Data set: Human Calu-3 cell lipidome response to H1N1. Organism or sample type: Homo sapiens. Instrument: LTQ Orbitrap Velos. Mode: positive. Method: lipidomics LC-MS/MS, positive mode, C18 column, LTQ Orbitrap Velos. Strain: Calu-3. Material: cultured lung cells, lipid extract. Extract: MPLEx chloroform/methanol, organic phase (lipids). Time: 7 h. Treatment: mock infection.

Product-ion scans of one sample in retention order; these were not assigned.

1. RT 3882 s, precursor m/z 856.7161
854.8391 2
839.6559 4
838.6882 35
813.7140 17
798.6691 4
797.7649 15
796.7832 3
791.7783 2
715.6576 100
714.7274 14
713.5646 20
673.5865 2
671.7550 3
592.5056 3
574.4778 2
537.5331 3
506.3492 2
496.3688 3
422.2533 2
186.0279 3
184.9924 3
183.9863 89

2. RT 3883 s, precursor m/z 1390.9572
1374.4734 51
1373.2638 83
1372.0907 45
1355.1677 69
1349.2839 36
1341.6570 54
1331.9204 39
1331.0267 100
1329.1520 57
1328.4553 48
1313.4032 43
1310.8579 42
1303.5729 67
1261.1328 49
1211.2183 56
1131.8007 47
1117.6215 71
884.7247 38
855.7266 40
808.5405 52
798.5693 59
796.7975 50

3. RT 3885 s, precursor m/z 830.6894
813.8422 1
812.7816 5
787.6105 4
771.6899 5
770.6014 1
689.7130 51
688.8198 5
687.7357 3
645.6851 3
185.9966 7
185.0004 17
183.9977 100

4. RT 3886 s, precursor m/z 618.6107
618.6086 5
600.6007 2
354.3690 3
296.2913 1
282.2758 21
278.2810 8
266.2810 1
264.2654 100
252.2657 41
250.2500 2
121.0998 1
109.1001 1
95.0846 1

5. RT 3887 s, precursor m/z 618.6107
600.6439 100
588.7054 15
396.4200 3
384.4161 3
354.3953 5
282.2619 7
278.2428 5
264.2749 69
252.2563 13
250.2553 1

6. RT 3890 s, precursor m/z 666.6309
649.3059 1
648.6657 15
639.1219 2
638.2667 8
610.3796 7
609.5038 5
608.7977 3
560.6154 2
542.7060 2
409.2440 3
357.3295 3
313.0114 9
312.2177 68
311.3064 100
252.1013 2

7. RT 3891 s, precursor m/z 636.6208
636.6295 39
627.9399 4
619.4264 21
618.6315 100
600.5879 6
594.5829 3
591.4363 3
581.2742 21
580.4117 2
577.5062 3
576.7301 6
564.3749 3
544.5184 5
507.5106 3
502.3083 2
426.7977 3
396.3732 2
309.2873 6
291.2434 2
283.3276 7
193.1043 2
184.0533 3

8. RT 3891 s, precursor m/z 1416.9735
1401.0055 100
1399.8995 46
1399.0339 62
1383.9205 35
1382.6311 22
1370.9091 32
1357.9286 43
1357.2465 34
1340.7598 22
1327.6511 34
1304.5990 36
1265.6572 20
1107.3263 41
1097.5609 21
1055.7896 21
982.0714 26
900.4701 31
841.5448 31
827.2825 22
822.7839 20
772.4555 40
619.2917 24

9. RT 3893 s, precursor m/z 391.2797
373.3850 37
365.3361 21
355.4175 4
333.3567 40
325.3396 6
324.0047 3
317.1577 3
294.3379 100
279.3237 3
276.1174 4
215.1352 15
203.2010 8
177.0692 16
167.1700 13
151.1422 7
135.0493 10
133.8366 4

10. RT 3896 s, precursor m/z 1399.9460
1391.5121 19
1382.2830 8
1381.3672 12
1344.6835 12
1340.2992 18
1338.9196 12
1310.7566 9
1308.9863 100
1300.6332 18
1212.9799 9
1209.4144 10
1029.8118 9
877.7299 14
851.5118 17
850.6366 15
838.6409 8
824.6271 11
823.3387 10
765.9598 8
652.4020 9
601.5848 15
577.5286 8

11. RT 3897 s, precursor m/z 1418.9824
1401.4238 65
1400.7378 100
1389.7228 74
1372.3254 30
1366.5139 89
1362.8733 42
1323.2550 79
1278.2096 51
1234.9250 28
1028.9993 44
901.8854 41
898.6595 30
897.7017 29
879.5599 32
872.5405 38
854.8021 40
844.5675 56
843.5804 54
825.3281 83
817.7241 39
808.6340 48
800.6631 45

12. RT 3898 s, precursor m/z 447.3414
433.1161 10
431.1225 32
429.3148 100
388.0376 20
341.8358 21
333.3419 5
307.2566 46
289.2820 25
263.1081 38

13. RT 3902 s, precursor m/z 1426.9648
1409.3282 93
1408.4673 72
1383.2570 54
1367.1415 82
1350.2429 61
1276.6801 56
1232.9614 71
1135.9032 100
990.1619 53
853.6256 63
852.6646 70
851.3948 100
828.8749 55
816.5476 87
812.3883 68
802.4895 76
767.6254 57
602.7185 93
601.7379 57
578.6738 64
574.6994 67
573.8448 86

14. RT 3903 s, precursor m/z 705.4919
705.4916 10
579.3520 42
453.2127 82
327.0738 100
251.0434 1
185.0743 3
184.0708 34
124.9984 2

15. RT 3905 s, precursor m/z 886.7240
869.6416 15
868.5667 12
843.5922 14
828.9175 15
827.5841 100
826.2999 8
823.3964 10
782.8625 14
743.1174 19
703.6877 8
701.5454 12
612.5638 11
600.5972 8
598.2893 8
579.7981 13
574.5557 8
563.1720 6
507.5185 9
502.3376 7
491.3457 6
479.0226 7
184.1076 10

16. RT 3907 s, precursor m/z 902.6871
885.8397 2
884.8473 2
859.6833 2
844.3630 4
843.6693 100
842.6816 75
841.7711 7
761.8069 5
719.6924 4
718.8555 1
593.6873 3
592.4811 2
521.5664 2
520.4978 11
493.5079 2
492.4733 2
464.3892 4
184.0118 49

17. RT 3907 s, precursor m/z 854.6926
845.1239 2
837.2463 2
829.7095 2
825.3987 1
811.6486 4
800.6970 2
795.7184 26
794.5914 2
756.9196 1
714.4924 3
713.6162 73
712.0538 3
674.9517 1
655.7849 1
599.6382 1
567.5812 2
530.4272 1
522.9580 1
425.4957 1
186.0421 3
185.0180 11
183.9885 100

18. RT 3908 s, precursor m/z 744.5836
727.5984 2
726.7192 6
725.7388 5
687.7782 1
685.6169 8
684.4647 18
603.6279 34
561.6320 1
504.4164 4
490.4687 1
480.3635 2
474.5351 1
473.4976 2
461.2654 1
184.9874 2
183.9927 100

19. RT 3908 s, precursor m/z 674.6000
656.6178 6
384.3801 3
311.2542 5
308.2908 11
290.2803 68
283.2562 3
280.2603 15
278.2804 12
273.2549 8
264.2657 9
262.2494 100
250.2495 28
149.1301 3
147.1145 4
135.1147 3
133.0997 5
133.0828 3
123.1161 3
121.1000 7
109.1005 3
97.0999 3
95.0844 4

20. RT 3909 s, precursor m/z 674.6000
674.6078 100
658.3171 2
657.3757 11
656.5302 76
644.6091 13
631.6053 3
616.7413 3
614.4925 2
613.3715 2
604.7134 2
571.3678 2
524.0130 3
495.5766 2
476.4100 3
417.3529 3
384.3734 6
364.2161 2
361.3680 2
308.3105 4
291.2072 2
280.2034 3
265.2501 3

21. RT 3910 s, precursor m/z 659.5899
659.5858 20
567.5410 6
391.3155 6
389.2999 24
333.2743 11
315.2642 100
297.2540 26
287.2697 6
231.2076 8
217.1922 25
215.1766 6
203.1767 33
189.1612 8
147.1151 6
145.0992 6
135.1151 8
133.0995 12
121.0997 13
119.0841 9
109.0999 6
105.0686 6
95.0845 9

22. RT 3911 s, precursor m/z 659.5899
641.6058 70
589.5528 2
585.6296 3
575.5701 2
567.5925 6
407.3764 3
391.3414 100
389.3040 40
377.4336 3
373.3726 3
371.3435 4
333.2794 5
321.2904 7
317.3673 3
315.2558 50
299.2412 3
297.2631 15
287.3000 2
265.2631 4
231.2458 3
217.2267 8
203.1452 7

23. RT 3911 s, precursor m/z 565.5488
565.5486 100
327.3328 13
310.3063 31
309.3238 7
299.3022 12
297.2750 29
282.2752 29
281.2915 8
257.2445 14
239.2337 35
221.2244 4
151.1461 7
137.1309 11
127.1468 7
125.1309 5
123.1153 20
113.1310 13
111.1155 13
109.0998 37
99.1156 18
97.1000 30
95.0844 44

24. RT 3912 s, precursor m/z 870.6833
853.6392 6
852.2125 15
811.8966 12
811.0839 4
796.9459 4
788.6082 4
786.9801 4
781.6848 11
770.8510 8
649.4930 6
629.3879 6
617.1638 4
574.5143 4
553.1147 5
546.3683 23
504.6135 8
492.7686 8
480.3823 4
465.5507 7
380.3232 14
185.0234 4
184.0888 100

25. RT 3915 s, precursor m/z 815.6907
798.8036 30
757.6740 3
675.6954 8
184.9922 13
183.9979 100

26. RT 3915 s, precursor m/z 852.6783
809.6465 1
793.6427 41
792.8193 5
712.2584 1
711.6531 38
669.6252 3
586.4841 1
566.5409 1
425.4387 1
183.9845 100

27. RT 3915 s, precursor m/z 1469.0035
1452.1729 24
1450.9121 10
1432.7639 29
1409.9697 8
1348.3593 13
1116.2498 10
1100.4963 13
935.0951 13
897.6675 100
895.5721 10
879.9052 22
879.1223 20
874.7450 14
871.6206 10
853.5685 10
851.6992 40
748.7698 25
721.3762 8
720.5331 10
713.5314 9
601.6115 14
599.4648 32

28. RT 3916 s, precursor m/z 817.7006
800.7407 21
759.6566 16
758.7117 1
677.7515 9
676.8616 1
635.7013 1
633.7281 9
186.0467 5
184.9959 18
183.9924 100

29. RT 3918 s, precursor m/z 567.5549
429.4856 15
311.3404 77
299.3327 27
298.3500 67
297.2150 15
293.3364 28
292.2416 100
254.1676 80
253.3027 20
239.7333 14
198.2505 22
197.1829 24
184.1738 41
183.2107 28
170.1078 65
169.1733 51
156.1644 17
155.0871 24
142.1273 27
141.1176 36
127.1164 38
113.1078 22

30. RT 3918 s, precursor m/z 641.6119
623.6276 34
607.3223 10
599.3904 15
582.6182 25
567.3132 13
551.5394 16
527.5051 17
458.4409 25
383.2980 17
375.3523 13
371.3048 30
325.3523 10
315.3297 36
313.2536 31
309.3269 79
308.0102 10
297.2635 100
271.2229 10
253.2703 32
183.1350 19
181.0168 13
169.1899 15

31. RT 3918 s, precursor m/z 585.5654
574.1185 33
569.4968 48
568.5436 100
567.7690 59
567.1172 24
544.5389 21
535.6937 23
529.4298 11
527.2925 50
483.0894 17
462.2800 12
431.7633 40
423.4457 37
401.4666 7
293.3373 26
268.0972 20
264.2231 31
175.1173 25

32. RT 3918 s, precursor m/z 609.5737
537.1030 6
461.5457 6
349.7058 6
313.2696 16
244.7314 6
239.2342 8
223.0002 7
189.0184 6
159.9601 8
150.0752 6
146.9118 6
137.1305 9
124.1182 10
123.1154 31
121.0993 7
111.1155 36
110.1029 18
109.0999 67
98.1030 7
97.1001 80
96.0879 29
95.0844 100

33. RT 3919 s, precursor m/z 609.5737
592.7375 2
591.6420 100
367.3230 13
355.0511 3
341.3279 2
313.2641 38
311.3504 1
295.3340 2
269.3338 1
268.3211 2
267.2408 1
257.2194 3
239.2138 4

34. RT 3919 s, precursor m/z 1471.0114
1421.8680 23
1376.5084 23
1225.5383 13
1106.9407 12
1099.2061 22
1004.2600 12
898.5557 71
897.5956 100
896.5562 27
895.5708 29
880.7189 25
879.6479 37
878.5651 28
877.5203 26
872.5905 27
871.5986 16
870.4867 72
869.3978 89
853.5729 48
852.4310 54
851.3768 22
601.4152 27

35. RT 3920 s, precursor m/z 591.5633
591.5630 28
351.3226 3
335.3277 3
317.3147 2
297.2740 5
293.2800 5
275.2678 2
239.2334 5
163.1463 2
151.1460 3
149.1302 4
137.1308 7
135.1151 9
125.1310 12
123.1154 12
121.0996 7
111.1155 54
109.0999 22
107.0840 4
99.1159 2
97.1001 100
95.0844 30

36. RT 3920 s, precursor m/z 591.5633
363.3332 6
351.3742 8
335.3279 100
317.3215 40
297.3064 6
293.2812 5
281.2382 17
263.2891 7
247.3134 5
239.2740 6
233.2292 7
225.1543 5
219.2397 6
205.2364 5
191.2083 7
179.1467 5
177.1005 4
163.1453 6
149.1460 9
137.1737 6
135.1101 6
123.1183 5

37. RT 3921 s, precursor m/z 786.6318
778.3068 29
768.5781 52
744.6797 19
742.9125 17
740.8406 10
727.8976 41
712.8241 15
701.8693 11
657.8856 19
625.2266 9
615.5281 6
558.1372 17
530.6014 22
492.5894 15
488.1542 16
487.1945 12
474.4269 22
461.2704 17
414.4272 6
392.4310 49
322.7571 23
184.0330 100

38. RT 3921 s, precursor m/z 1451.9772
1434.8615 69
1434.0553 65
1427.4885 28
1393.3407 34
1186.9194 32
1039.8875 61
876.6453 97
875.9044 100
869.7023 87
853.6951 43
851.5270 99
850.5604 83
849.6569 73
848.5925 67
847.2170 68
746.6923 35
719.3547 40
603.6367 96
602.7574 62
601.7498 42
600.7881 49
576.5593 39

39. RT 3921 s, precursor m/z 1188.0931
1178.8896 81
1170.2177 43
1159.8668 21
1152.0006 42
1143.9752 26
1142.0885 25
1131.6387 20
1128.7296 36
1120.7416 26
1112.2490 23
1104.4299 30
1091.4993 22
1060.8820 100
1059.4644 75
972.4373 64
934.9716 28
789.7037 37
708.6957 20
585.4746 18
487.9499 58
479.2390 29
390.0614 24

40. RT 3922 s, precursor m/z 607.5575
607.5536 100
341.2934 1
285.2712 1
267.2647 12
249.2547 4
239.2339 1
193.1909 1
179.1781 1
165.1617 2
151.1461 3
137.1307 10
125.1308 3
123.1153 21
111.1155 14
109.0999 40
99.1155 1
99.0794 1
97.1001 26
95.0844 54
93.0688 1

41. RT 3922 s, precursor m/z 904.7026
887.0393 7
886.2229 3
874.8990 5
846.8264 11
845.7640 15
844.8243 7
843.9236 4
842.0223 3
763.7642 7
721.7554 15
619.7670 3
618.7606 5
592.7166 5
565.7227 3
548.5580 3
521.6731 3
520.5322 7
493.5504 3
492.3859 3
464.4312 5
185.0312 8
184.0306 100

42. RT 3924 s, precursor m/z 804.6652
786.6018 2
761.7263 1
663.6630 2
621.6752 1
566.6260 1
186.1014 10
185.0330 24
184.0267 100

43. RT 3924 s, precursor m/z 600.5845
545.6644 31
527.6033 35
478.7759 25
415.4748 26
380.4640 26
348.2441 46
330.1967 19
320.2986 30
319.3226 100
301.1261 32
264.2845 47
263.2993 21
250.1947 52
245.2897 29
235.2628 44
204.9032 15
203.1459 14
178.1939 35
176.0900 14
175.1590 20
147.1675 14
135.1053 16

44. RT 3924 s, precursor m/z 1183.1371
1165.1469 100
1162.1448 17
1147.2085 13
1141.7649 33
1138.9669 17
1129.2201 17
1128.3960 21
1122.9810 55
1080.8167 25
1041.8955 14
1020.6683 30
1003.6691 35
926.1840 27
866.6779 17
808.7423 24
690.6079 14
672.1934 24
608.3519 13
577.5254 28
523.1196 13
488.5336 23
449.4293 15

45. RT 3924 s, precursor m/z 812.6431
627.5239 2
605.5412 6
474.3648 8
449.3928 8
423.3773 18
421.3622 10
395.3474 2
392.2877 3
376.3902 4
367.3146 3
339.2847 47
292.2960 2
265.2481 2
207.9953 21
184.0708 100
135.1149 2
124.9986 2
121.0996 2
120.9648 2
109.0996 2
97.1003 2
95.0844 3

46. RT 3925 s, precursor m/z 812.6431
794.7135 68
782.5201 10
772.2715 19
769.8635 14
761.5026 19
757.0764 11
753.6528 100
725.7091 24
702.2740 12
696.8080 13
688.1846 11
648.6945 14
632.9694 10
616.3364 14
605.6423 43
546.5706 19
514.4164 11
488.0655 16
445.4817 11
421.1672 14
418.3279 23
390.2062 14

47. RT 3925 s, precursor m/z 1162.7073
1145.3864 92
1144.6749 100
1120.4336 31
1119.1262 29
1116.3953 30
1102.6395 34
1082.6104 38
1058.2507 29
931.8225 27
901.0726 25
896.8099 24
878.8859 58
872.4684 29
815.5099 24
794.7689 23
773.6143 26
713.7812 60
699.6509 46
647.6902 33
569.0955 33
449.7195 32
429.3527 37

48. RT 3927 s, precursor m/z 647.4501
592.4893 2
591.4672 31
535.3921 2
479.2998 2
442.3135 5
441.3514 100
423.3204 1
403.2903 1
385.2357 11
347.2321 6
329.2060 2
291.1578 1

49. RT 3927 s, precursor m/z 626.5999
624.3032 15
610.6758 19
609.6187 87
608.6270 100
585.7052 31
581.7836 12
568.7467 29
567.1864 31
563.8012 12
530.5472 19
514.6557 14
495.4392 13
468.4750 12
461.7467 12
401.7091 16
375.2539 12
370.4106 36
346.3613 13
345.3387 12
340.3045 20
215.2595 17
146.1194 14

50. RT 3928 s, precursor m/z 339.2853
339.2851 100
265.2492 6
247.2388 4
177.1616 2
165.1618 1
163.1461 3
153.1254 2
151.1459 2
149.1306 7
139.1100 3
135.1152 12
125.0946 2
123.1154 4
121.0997 12
111.1156 5
111.0792 3
109.0999 10
107.0844 4
97.1001 10
97.0637 3
95.0845 15
93.0688 3

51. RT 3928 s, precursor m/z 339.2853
323.2429 2
321.2741 6
283.3515 3
265.2442 100
247.2193 43
212.1385 1
195.1287 3
177.2146 4
165.1822 6
163.2146 4
151.1762 2
149.1085 13
145.1027 1
139.0763 4
135.0974 25
129.0379 3
127.1138 2
123.1141 4
121.1412 16
111.1068 2
109.0240 12
85.1092 2

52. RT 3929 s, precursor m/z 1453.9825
1436.1306 49
1421.5950 33
1419.9478 53
1410.0516 50
1394.2703 35
1230.1265 25
1171.7444 51
1058.1534 22
950.2336 27
880.6194 42
878.7848 28
877.7538 100
876.6025 57
874.7275 25
870.5646 30
861.3591 24
721.0984 22
702.3585 24
673.8003 23
603.4688 83
601.9164 76
600.2389 27

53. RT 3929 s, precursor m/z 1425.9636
1408.2909 7
1407.3733 10
1391.7307 4
1365.8699 4
1275.2175 4
878.6757 11
877.6257 7
853.5946 8
852.4908 4
851.5034 56
850.4927 100
849.4843 56
827.9490 5
824.7001 7
823.4906 10
822.4967 7
696.9163 3
602.8676 4
601.7310 4
577.5992 6
576.6451 26
575.6019 25

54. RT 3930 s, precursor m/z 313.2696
313.2697 100
257.2441 11
239.2334 4
221.2250 1
165.1615 1
151.1465 1
137.1309 2
125.1311 1
123.1153 5
117.0894 1
111.1154 1
109.0999 7
103.0741 2
97.1001 3
95.0844 10

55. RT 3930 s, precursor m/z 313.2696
313.2671 30
257.1934 100
242.1497 1
239.1544 88
205.0334 3
187.1815 2
179.2079 2
173.2207 1
159.1294 3
151.1395 4
149.1371 2
147.0958 1
145.1028 2
139.1464 3
137.1650 10
125.1073 7
123.1233 16
111.0953 3
97.1352 8
95.0152 19
83.1078 16
81.1021 13

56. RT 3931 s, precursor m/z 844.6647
826.9309 8
816.7883 14
813.8569 4
810.9536 5
786.8201 10
785.6901 17
783.3052 5
769.6725 4
720.8647 9
690.8896 9
647.3151 4
636.2425 4
593.6672 7
588.5417 8
520.5387 7
502.5325 13
480.7455 7
463.1878 5
383.2216 5
327.3470 9
185.0784 6
184.0652 100

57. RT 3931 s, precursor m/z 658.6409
658.6337 3
640.6302 3
310.3062 20
292.2959 100
282.2753 17
280.2963 12
264.2650 84
252.2652 10
135.1154 1
121.0996 2
95.0843 1

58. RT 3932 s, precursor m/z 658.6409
658.6349 11
641.3439 4
640.6650 100
628.7029 16
436.3956 1
408.4881 1
310.3790 4
292.2823 39
282.2414 3
264.2417 30

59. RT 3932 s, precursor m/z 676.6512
659.6412 15
658.7154 100
647.5621 2
641.7109 2
640.7743 4
631.3159 2
630.6074 4
618.8506 3
616.5642 4
615.7151 2
602.4074 3
589.9891 2
555.5147 2
535.7535 2
426.4963 2
425.4506 3
393.2699 2
333.1743 3
324.3476 2
310.2653 4
308.2532 2
265.3145 2

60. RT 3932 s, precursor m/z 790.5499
773.7136 12
772.6371 39
767.3123 11
761.5721 15
747.5963 13
731.5977 46
709.4021 8
705.1875 7
692.5852 7
667.5411 8
666.7838 37
664.5557 10
649.6365 10
607.7357 11
605.6402 100
518.7272 9
508.2838 5
464.3242 15
463.3871 13
461.3100 7
185.1894 20
184.1044 81
